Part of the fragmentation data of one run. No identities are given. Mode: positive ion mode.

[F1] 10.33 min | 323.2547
intense (> 50 %)	323.255
faint (≤ 15 %)	123.117, 145.015, 149.138, 163.148, 195.076, 207.037, 209.032, 217.196, 227.069, 257.168, 259.240, 283.073, 283.167, 283.257, 284.961, 292.730, 294.972, 299.890, 309.730, 321.238, 321.264

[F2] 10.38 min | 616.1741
intense (> 50 %)	616.175
moderate (15–50 %)	327.226, 557.163
faint (≤ 15 %)	97.994, 195.101, 225.184, 280.967, 299.163, 314.215, 325.214, 334.922, 337.104, 351.968, 416.011, 478.400, 548.209, 558.164, 559.176, 568.206, 585.191, 614.045, 614.148

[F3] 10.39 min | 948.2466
intense (> 50 %)	327.227
moderate (15–50 %)	135.002, 325.215, 328.234, 329.242, 644.008, 645.013
faint (≤ 15 %)	132.986, 245.018, 269.142, 323.206, 324.196, 335.035, 345.257, 448.954, 595.807, 618.724, 645.998, 689.808, 821.452, 866.657, 868.756

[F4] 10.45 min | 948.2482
intense (> 50 %)	327.228
moderate (15–50 %)	328.232, 644.005
faint (≤ 15 %)	315.886, 323.198, 325.217, 329.238, 361.191, 519.259, 544.376, 645.024, 659.640, 666.430, 735.833, 766.249, 779.862, 798.918, 805.134, 841.762, 859.775, 902.771, 924.632

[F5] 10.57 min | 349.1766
intense (> 50 %)	349.179
faint (≤ 15 %)	154.946, 167.998, 196.926, 203.070, 211.094, 230.939, 270.223, 271.311, 276.247, 287.945, 301.930, 304.860, 305.245, 308.208, 309.207, 309.937, 311.122, 312.028, 325.060, 328.997, 347.250

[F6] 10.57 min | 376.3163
intense (> 50 %)	376.318
faint (≤ 15 %)	125.057, 175.908, 182.029, 194.937, 197.094, 220.931, 221.869, 223.092, 225.074, 233.870, 246.862, 250.185, 251.875, 288.919, 289.992, 305.917, 315.218, 318.232, 320.808, 331.830, 334.908

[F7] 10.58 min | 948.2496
intense (> 50 %)	327.229
moderate (15–50 %)	328.235, 329.242, 644.007
faint (≤ 15 %)	325.214, 330.252, 376.320, 437.953, 549.164, 623.932, 645.017, 645.153, 704.981, 712.829, 721.318, 748.901, 804.835, 857.494, 870.739, 881.774, 887.806, 893.930

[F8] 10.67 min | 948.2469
intense (> 50 %)	327.229
moderate (15–50 %)	325.211, 326.217, 328.236, 644.009
faint (≤ 15 %)	104.107, 226.944, 259.910, 322.296, 324.196, 329.192, 332.000, 395.883, 435.001, 523.016, 553.969, 656.888, 868.252, 872.167, 875.185, 897.731, 901.862

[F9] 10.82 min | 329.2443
intense (> 50 %)	329.244
moderate (15–50 %)	327.229
faint (≤ 15 %)	133.098, 144.951, 161.093, 171.111, 189.167, 205.913, 210.895, 220.883, 237.218, 262.132, 266.893, 267.049, 286.308, 286.987, 288.111, 288.314, 307.213, 326.936, 327.191, 327.338

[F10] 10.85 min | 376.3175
intense (> 50 %)	376.319
faint (≤ 15 %)	100.991, 154.939, 160.959, 189.126, 221.016, 238.956, 258.155, 258.881, 264.279, 293.944, 295.197, 311.944, 315.232, 331.207, 333.187, 334.911, 337.173, 339.182, 344.917, 354.163, 371.872

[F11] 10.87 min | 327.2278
intense (> 50 %)	286.298, 325.208, 327.230
moderate (15–50 %)	145.095, 151.062, 175.984, 216.970, 220.009, 252.937, 262.932, 265.896, 266.253, 267.271, 270.963, 280.935, 285.284, 285.310, 299.880, 303.156, 310.157, 313.204, 325.272

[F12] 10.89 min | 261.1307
intense (> 50 %)	261.129
faint (≤ 15 %)	150.898, 159.119, 174.136, 176.106, 176.177, 186.913, 189.000, 197.147, 201.095, 204.138, 208.066, 212.946, 218.938, 235.205, 237.258, 239.901, 241.031, 243.208, 247.138, 259.283

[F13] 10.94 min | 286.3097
intense (> 50 %)	286.311
faint (≤ 15 %)	111.962, 123.117, 124.997, 143.109, 177.071, 177.161, 196.957, 202.854, 209.945, 219.899, 220.003, 220.928, 227.072, 247.144, 255.991, 268.303, 269.225, 269.292, 270.174, 271.248, 284.341

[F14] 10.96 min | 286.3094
intense (> 50 %)	286.309
faint (≤ 15 %)	121.102, 123.084, 131.086, 133.098, 141.161, 147.120, 150.131, 155.177, 158.930, 163.110, 201.946, 205.194, 213.167, 218.983, 222.899, 265.247, 267.212, 268.293, 269.236, 283.877, 284.249

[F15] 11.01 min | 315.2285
intense (> 50 %)	315.229
faint (≤ 15 %)	123.079, 135.004, 145.102, 192.069, 194.931, 210.932, 212.914, 223.942, 232.931, 273.897, 277.144, 285.929, 292.911, 293.906, 298.162, 313.200

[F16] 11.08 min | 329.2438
intense (> 50 %)	327.232, 329.244
moderate (15–50 %)	140.918, 160.929, 231.163, 265.903, 286.318, 327.314
faint (≤ 15 %)	107.964, 127.888, 178.887, 199.158, 202.914, 228.902, 233.864, 248.899, 262.922, 269.230, 270.132, 286.222, 288.314, 310.308

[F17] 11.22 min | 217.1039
intense (> 50 %)	217.105
faint (≤ 15 %)	109.102, 121.098, 128.991, 136.930, 141.010, 167.063, 170.104, 171.030, 173.110, 179.108, 196.920, 198.970, 211.204

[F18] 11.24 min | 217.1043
intense (> 50 %)	217.104
moderate (15–50 %)	95.088, 97.988, 128.070, 130.037, 147.118, 151.150, 170.962, 180.116, 194.107
faint (≤ 15 %)	130.078, 132.097, 133.970, 138.125, 174.023, 174.998, 200.926, 203.110, 211.221

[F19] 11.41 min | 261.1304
intense (> 50 %)	261.130
faint (≤ 15 %)	49.059, 109.989, 145.099, 147.002, 167.895, 193.121, 194.937, 222.181, 223.182, 226.959, 232.175, 245.121, 246.116, 259.093, 259.234, 259.269

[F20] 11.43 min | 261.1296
intense (> 50 %)	261.130
faint (≤ 15 %)	101.956, 148.114, 149.009, 178.890, 179.106, 198.151, 199.988, 210.153, 211.925, 212.018, 215.013, 221.150, 222.178, 225.943, 241.981, 243.208, 258.904, 258.939, 259.179

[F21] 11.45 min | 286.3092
intense (> 50 %)	286.309
faint (≤ 15 %)	107.083, 121.104, 134.108, 141.178, 143.088, 147.084, 147.115, 149.116, 177.010, 179.138, 182.101, 193.041, 198.908, 213.167, 222.858, 228.183, 240.160, 243.229, 247.138, 262.929, 269.225

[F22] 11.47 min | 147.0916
intense (> 50 %)	134.094, 135.104
moderate (15–50 %)	103.957, 104.010, 107.070, 107.952, 121.085, 123.964, 124.012, 128.955, 131.060, 133.069, 133.089, 145.078
faint (≤ 15 %)	105.951, 107.007, 133.956, 134.016, 137.079

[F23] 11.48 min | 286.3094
intense (> 50 %)	286.308
faint (≤ 15 %)	110.065, 119.083, 132.088, 133.102, 135.078, 135.117, 142.080, 151.106, 156.890, 163.145, 175.143, 179.146, 186.130, 205.165, 213.163, 217.099, 225.157, 232.008, 243.022, 269.218, 269.305

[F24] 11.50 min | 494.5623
intense (> 50 %)	494.562
faint (≤ 15 %)	97.100, 135.007, 184.075, 222.181, 225.044, 274.889, 284.931, 288.921, 301.920, 351.837, 357.117, 364.899, 364.929, 376.888, 387.956, 428.846, 433.065, 433.334, 446.243, 467.799, 492.564

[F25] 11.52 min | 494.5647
intense (> 50 %)	494.563
moderate (15–50 %)	152.892, 328.839, 430.273, 467.752
faint (≤ 15 %)	171.027, 184.889, 242.278, 256.925, 270.308, 272.992, 278.889, 307.217, 346.334, 360.842, 379.946, 422.118, 424.288, 464.006, 472.217, 478.326, 492.321

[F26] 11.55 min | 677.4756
intense (> 50 %)	677.477
moderate (15–50 %)	535.515, 591.593
faint (≤ 15 %)	185.078, 212.963, 245.080, 296.896, 346.986, 347.250, 371.916, 403.834, 446.150, 518.868, 536.499, 541.894, 557.173, 567.812, 595.141, 596.817, 608.371, 630.917, 674.412

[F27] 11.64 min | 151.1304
intense (> 50 %)	135.104
moderate (15–50 %)	134.096, 151.130
faint (≤ 15 %)	93.066, 106.065, 107.072, 118.063, 120.080, 122.096, 136.107, 137.112, 148.110

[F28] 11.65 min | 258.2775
intense (> 50 %)	258.280
moderate (15–50 %)	105.068, 112.120, 153.959, 161.063, 191.953, 194.942, 213.161, 215.054, 216.197, 220.218, 222.225, 223.890, 235.935, 240.194, 241.272, 245.108

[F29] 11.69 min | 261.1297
intense (> 50 %)	261.129
moderate (15–50 %)	259.206
faint (≤ 15 %)	138.936, 155.075, 191.154, 203.141, 215.144, 222.175, 237.917, 258.810, 259.090, 259.291

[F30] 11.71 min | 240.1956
intense (> 50 %)	240.195
moderate (15–50 %)	178.100, 237.967
faint (≤ 15 %)	98.978, 116.109, 124.070, 124.109, 149.075, 163.036, 181.157, 183.121, 184.129, 197.122, 199.063, 207.203, 223.208, 238.203

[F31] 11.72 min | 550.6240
intense (> 50 %)	550.631
moderate (15–50 %)	270.891, 314.999
faint (≤ 15 %)	167.996, 174.991, 175.030, 258.875, 271.091, 273.182, 304.950, 364.945, 392.816, 398.978, 416.921, 424.116, 433.811, 460.323, 462.002, 463.359, 506.845, 514.865, 527.098

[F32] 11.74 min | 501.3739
intense (> 50 %)	501.372
faint (≤ 15 %)	134.999, 205.882, 218.956, 226.953, 230.952, 240.043, 253.109, 265.157, 285.243, 334.897, 365.143, 389.153, 397.814, 411.756, 419.905, 430.885, 432.887, 453.931, 457.794, 498.203, 498.585

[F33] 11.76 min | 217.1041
intense (> 50 %)	217.106
faint (≤ 15 %)	133.972, 146.990, 159.104, 171.017, 181.036, 195.001, 199.065, 201.090

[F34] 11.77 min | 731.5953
intense (> 50 %)	184.074
moderate (15–50 %)	113.107
faint (≤ 15 %)	109.106, 173.121, 185.073, 185.132, 210.121, 256.195, 298.929, 305.910, 329.015, 338.311, 423.833, 532.921, 550.499, 589.562, 590.549, 600.791, 603.942, 606.145, 612.379, 617.798

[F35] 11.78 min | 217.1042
intense (> 50 %)	217.105
faint (≤ 15 %)	133.935, 135.110, 142.926, 174.128, 174.988, 185.124, 197.015, 199.959, 202.132, 205.139

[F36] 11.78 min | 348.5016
intense (> 50 %)	309.218
faint (≤ 15 %)	184.067, 215.156, 276.872, 277.127, 284.947, 301.840, 302.155, 304.054, 304.224, 307.260, 319.181, 320.091, 325.225, 327.180, 327.233, 327.879, 328.236, 337.195, 346.345

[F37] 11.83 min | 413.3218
intense (> 50 %)	413.325
moderate (15–50 %)	189.123, 332.015, 379.023
faint (≤ 15 %)	161.138, 179.180, 201.169, 220.931, 267.160, 282.895, 320.195, 323.226, 325.182, 341.231, 346.949, 353.265, 368.225, 372.267, 372.823, 386.257, 387.235, 390.823

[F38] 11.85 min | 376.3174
intense (> 50 %)	376.317
moderate (15–50 %)	266.887
faint (≤ 15 %)	106.951, 124.994, 142.076, 143.999, 151.145, 161.126, 188.918, 198.973, 206.050, 211.065, 214.914, 225.059, 230.888, 264.088, 281.174, 284.095, 326.691, 329.113, 331.845, 337.137

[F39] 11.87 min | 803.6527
intense (> 50 %)	184.073
faint (≤ 15 %)	128.946, 135.003, 158.958, 183.088, 226.941, 245.744, 247.016, 264.930, 369.181, 453.194, 454.856, 462.922, 464.319, 511.808, 550.859, 568.752, 572.822, 643.996, 664.331, 673.762, 799.638

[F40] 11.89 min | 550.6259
intense (> 50 %)	550.623
moderate (15–50 %)	529.323
faint (≤ 15 %)	134.999, 180.959, 234.870, 278.966, 280.867, 287.230, 298.348, 329.239, 384.772, 419.314, 437.145, 456.675, 480.924, 481.094, 492.378, 500.230, 506.356, 507.822, 519.324, 520.779

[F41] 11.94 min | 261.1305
intense (> 50 %)	261.131
faint (≤ 15 %)	105.068, 113.959, 148.085, 196.769, 203.138, 219.144, 221.958, 222.179, 237.948, 243.929, 257.238, 259.096, 259.175, 259.250

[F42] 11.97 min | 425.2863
intense (> 50 %)	425.285
faint (≤ 15 %)	162.944, 198.963, 244.215, 270.983, 307.251, 310.220, 328.716, 333.173, 353.673, 364.918, 369.211, 372.277, 373.280, 394.158, 406.185, 409.098, 420.745, 422.429, 423.186, 423.357, 423.775

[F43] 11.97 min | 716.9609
intense (> 50 %)	184.075, 716.961
moderate (15–50 %)	111.115, 135.004, 185.070, 185.165, 215.141, 218.915, 270.978, 317.941, 397.861, 409.271, 419.220, 576.548, 590.861, 627.806
faint (≤ 15 %)	138.132, 158.960, 337.104, 425.297, 563.443, 640.707

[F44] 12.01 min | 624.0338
intense (> 50 %)	622.029
faint (≤ 15 %)	167.996, 243.937, 268.981, 287.947, 289.942, 290.926, 329.960, 331.953, 333.948, 351.960, 393.969, 413.972, 415.972, 455.985, 457.988, 475.994, 477.989, 478.990, 540.006, 558.017, 624.034

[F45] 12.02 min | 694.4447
intense (> 50 %)	694.448
faint (≤ 15 %)	136.003, 200.954, 271.196, 288.905, 311.288, 352.880, 354.040, 389.200, 405.885, 418.800, 458.923, 488.324, 492.891, 593.099, 646.139, 651.935, 659.472, 678.694, 683.930, 691.549, 692.455

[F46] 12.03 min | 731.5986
intense (> 50 %)	184.073
moderate (15–50 %)	589.563
faint (≤ 15 %)	135.006, 151.152, 167.972, 185.079, 225.187, 265.144, 366.879, 371.951, 413.272, 413.972, 555.357, 590.603, 618.288, 618.714, 636.146, 645.032, 694.941, 695.974, 728.561, 731.603

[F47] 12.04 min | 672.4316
intense (> 50 %)	672.435
faint (≤ 15 %)	175.955, 192.138, 226.947, 244.977, 252.931, 253.191, 265.157, 288.922, 316.860, 365.135, 375.340, 473.828, 498.909, 535.492, 567.774, 608.863, 615.179, 616.202, 625.370, 654.615, 664.218

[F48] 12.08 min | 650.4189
intense (> 50 %)	650.422
faint (≤ 15 %)	165.088, 167.135, 242.932, 255.944, 265.173, 270.986, 300.739, 331.997, 368.252, 374.816, 376.803, 388.819, 425.215, 448.196, 463.818, 561.424, 628.689, 632.637, 647.962, 648.432, 648.446

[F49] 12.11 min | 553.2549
intense (> 50 %)	550.628, 551.629, 553.255
moderate (15–50 %)	261.800, 381.919
faint (≤ 15 %)	173.077, 201.157, 217.084, 221.108, 252.868, 291.047, 293.855, 298.345, 299.346, 300.366, 370.804, 450.824, 465.246, 475.324, 509.334, 525.308, 551.354

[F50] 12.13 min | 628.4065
intense (> 50 %)	628.408
faint (≤ 15 %)	90.978, 144.070, 190.055, 200.951, 240.154, 258.862, 265.105, 265.163, 315.186, 323.949, 341.073, 343.219, 434.872, 456.879, 494.886, 542.010, 589.972, 598.365, 614.750, 617.403, 626.416

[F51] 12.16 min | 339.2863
intense (> 50 %)	339.285
moderate (15–50 %)	337.108
faint (≤ 15 %)	135.002, 149.138, 170.993, 208.184, 226.225, 229.107, 244.308, 247.272, 252.871, 270.966, 272.883, 298.080, 300.200, 311.206, 328.889, 335.013, 337.203, 337.254

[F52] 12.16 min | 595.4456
intense (> 50 %)	309.217
moderate (15–50 %)	310.224, 327.228
faint (≤ 15 %)	134.999, 166.087, 191.182, 253.156, 307.091, 307.220, 309.282, 328.236, 329.196, 333.191, 370.819, 395.907, 412.863, 419.224, 421.247, 440.898, 463.243, 498.069, 517.994

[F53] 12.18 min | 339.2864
intense (> 50 %)	339.287
faint (≤ 15 %)	150.131, 194.915, 206.962, 212.200, 233.189, 270.927, 301.077, 321.924, 337.110

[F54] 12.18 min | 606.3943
intense (> 50 %)	606.395
faint (≤ 15 %)	296.920, 324.354, 339.289, 348.995, 369.778, 403.299, 428.867, 459.793, 468.445, 503.972, 528.204, 540.085, 542.886, 563.864, 587.389, 597.654, 603.915, 604.395, 604.610, 604.720, 604.881

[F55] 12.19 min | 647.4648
intense (> 50 %)	220.171, 231.179, 278.208, 315.197, 424.977, 470.666, 527.664, 533.872, 617.388, 644.010, 645.003, 645.036, 645.424
moderate (15–50 %)	135.004, 231.000, 331.229, 361.327, 365.131, 448.187, 449.756, 606.405, 628.335

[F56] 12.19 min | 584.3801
intense (> 50 %)	584.380
moderate (15–50 %)	135.006
faint (≤ 15 %)	226.959, 256.887, 262.922, 293.204, 301.136, 334.860, 353.209, 361.838, 370.911, 425.227, 446.886, 450.959, 451.002, 499.354, 516.030, 539.992, 571.784, 581.433, 582.409, 582.618

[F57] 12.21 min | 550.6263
intense (> 50 %)	550.625
faint (≤ 15 %)	123.119, 216.970, 217.941, 239.239, 244.846, 246.931, 264.263, 285.237, 287.810, 298.343, 299.339, 303.988, 354.272, 378.934, 396.196, 407.828, 448.752, 518.248, 534.365, 540.251, 548.442

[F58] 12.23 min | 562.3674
intense (> 50 %)	562.367
faint (≤ 15 %)	184.891, 199.124, 233.222, 236.921, 263.142, 288.922, 356.824, 428.294, 431.868, 437.362, 446.705, 447.867, 456.088, 516.862, 540.811, 551.368, 559.359, 559.403, 559.859, 560.160, 560.392

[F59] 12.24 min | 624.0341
intense (> 50 %)	622.028
faint (≤ 15 %)	226.972, 229.923, 247.928, 269.941, 269.998, 287.945, 289.944, 311.950, 329.955, 331.956, 393.968, 396.962, 415.976, 416.966, 455.987, 475.995, 477.994, 540.006, 541.004, 558.015, 624.036

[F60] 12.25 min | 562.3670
intense (> 50 %)	562.365
moderate (15–50 %)	559.418, 560.422
faint (≤ 15 %)	135.006, 186.084, 221.158, 226.940, 313.217, 326.277, 330.848, 382.296, 398.882, 475.327, 477.138, 486.785, 487.497, 489.899, 493.337, 507.355, 521.810, 541.361, 559.506

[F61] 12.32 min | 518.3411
intense (> 50 %)	518.341
moderate (15–50 %)	515.390
faint (≤ 15 %)	107.970, 173.082, 177.108, 184.889, 188.101, 267.899, 273.893, 275.107, 333.939, 346.290, 375.162, 379.919, 381.911, 452.939, 507.839, 512.244, 515.857, 516.393, 516.518, 516.808

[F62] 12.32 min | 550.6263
intense (> 50 %)	550.628
faint (≤ 15 %)	172.049, 174.948, 200.861, 257.928, 281.928, 298.343, 300.355, 330.244, 366.844, 417.827, 421.697, 448.060, 464.812, 496.352, 508.247, 509.338, 514.133, 518.344, 518.844, 519.345, 548.339

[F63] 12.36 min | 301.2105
intense (> 50 %)	301.212
moderate (15–50 %)	258.248
faint (≤ 15 %)	89.058, 123.121, 142.073, 158.968, 160.134, 161.068, 175.061, 199.001, 221.232, 229.143, 232.057, 239.245, 240.239, 257.251, 257.979, 274.229, 276.270, 277.263, 284.098, 299.156

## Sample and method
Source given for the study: mixed oral bacterial isolates
Instrument: maXis
Run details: material: biofilm extract
Project: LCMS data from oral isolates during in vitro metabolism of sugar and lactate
